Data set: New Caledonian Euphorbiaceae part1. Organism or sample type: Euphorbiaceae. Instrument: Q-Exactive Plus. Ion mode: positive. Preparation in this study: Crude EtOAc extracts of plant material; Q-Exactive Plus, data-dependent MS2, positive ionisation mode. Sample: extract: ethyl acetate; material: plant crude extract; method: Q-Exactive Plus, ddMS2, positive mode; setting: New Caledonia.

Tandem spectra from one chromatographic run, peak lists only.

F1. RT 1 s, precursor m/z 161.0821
161.082:100 | 120.056:80 | 93.045:67 | 121.064:36 | 68.050:36 | 96.045:32 | 134.071:21 | 95.061:20 | 119.060:20 | 64.084:16 | 79.029:15 | 54.034:12 | 64.088:10 | 92.050:9 | 69.045:9 | 107.061:9 | 111.055:8 | 108.056:4 | 67.030:4.

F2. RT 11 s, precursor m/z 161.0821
161.082:100 | 120.056:85 | 93.045:71 | 68.050:39 | 121.064:26 | 96.045:23 | 134.071:21 | 119.061:20 | 95.061:17 | 54.035:14 | 79.029:12 | 69.045:10 | 92.050:9 | 108.056:8 | 111.055:7 | 67.030:7 | 66.034:3.

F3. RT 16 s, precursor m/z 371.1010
63.826:100 | 63.822:14 | 96.774:13 | 91.058:8 | 216.318:6 | 166.929:5 | 95.646:5 | 73.749:5.

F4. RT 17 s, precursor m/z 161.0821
161.082:100 | 120.056:77 | 93.045:67 | 121.064:37 | 68.050:34 | 95.061:21 | 96.045:20 | 119.060:18 | 134.071:16 | 79.030:16 | 54.034:13 | 111.055:6 | 94.040:5 | 92.050:5 | 108.056:5 | 69.045:4 | 67.030:4 | 136.051:3.

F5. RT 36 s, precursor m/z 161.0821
161.082:100 | 120.056:97 | 93.045:62 | 121.064:32 | 68.050:32 | 95.061:24 | 134.071:24 | 119.061:20 | 96.045:20 | 79.029:15 | 54.035:14 | 111.056:10 | 92.050:10 | 69.045:8 | 107.061:8 | 67.030:4 | 108.056:4.

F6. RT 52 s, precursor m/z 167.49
134.920:100 | 79.022:61 | 78.014:31 | 152.930:30 | 61.011:21 | 157.011:21 | 116.909:19 | 150.951:18 | 62.991:17 | 90.948:16 | 134.956:12 | 114.986:11 | 71.930:10 | 72.938:9 | 62.019:8 | 115.984:8 | 123.992:8 | 89.940:7 | 117.960:7 | 124.990:7 | 102.948:5 | 143.967:5 | 81.018:4 | 144.988:4 | 107.951:4 | 152.966:4.

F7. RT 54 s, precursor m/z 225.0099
62.019:100 | 165.007:76 | 137.012:24 | 61.011:20 | 71.930:16 | 90.948:12 | 55.935:11 | 183.017:11 | 146.996:10 | 155.022:10 | 118.925:9 | 72.938:9 | 166.008:8 | 150.951:8 | 64.015:7 | 134.956:7 | 179.954:7 | 178.946:7 | 151.959:5 | 87.907:5 | 105.917:5 | 63.022:4 | 119.001:4.

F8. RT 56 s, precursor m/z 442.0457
262.988:100 | 359.993:84 | 253.950:35 | 239.971:33 | 330.990:31 | 257.981:30 | 280.998:14 | 331.997:14 | 360.997:13 | 108.021:11 | 55.935:7 | 210.968:6 | 238.964:6 | 317.981:5 | 263.991:5.

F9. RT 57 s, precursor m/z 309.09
139.039:100 | 140.042:80 | 164.042:14 | 141.044:12 | 163.039:10 | 196.069:6 | 182.053:5 | 224.063:4.

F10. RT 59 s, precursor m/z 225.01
165.007:100 | 62.019:96 | 137.012:28 | 61.011:18 | 71.930:17 | 155.022:12 | 146.996:12 | 55.935:11 | 90.948:10 | 183.017:10 | 118.925:9 | 166.008:8 | 64.015:7 | 150.951:7 | 72.938:7 | 134.956:6 | 178.945:6 | 105.917:6 | 89.940:5 | 63.022:5 | 136.936:5 | 196.957:5.

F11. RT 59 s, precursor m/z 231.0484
85.980:100 | 231.048:22 | 114.091:20 | 148.970:7 | 131.118:4.

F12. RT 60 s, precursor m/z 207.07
151.075:100 | 179.070:72 | 192.042:42 | 184.969:20 | 191.034:10 | 136.052:9 | 148.052:7 | 61.011:7 | 150.951:6 | 201.942:6 | 62.019:5 | 152.078:4 | 189.127:4.
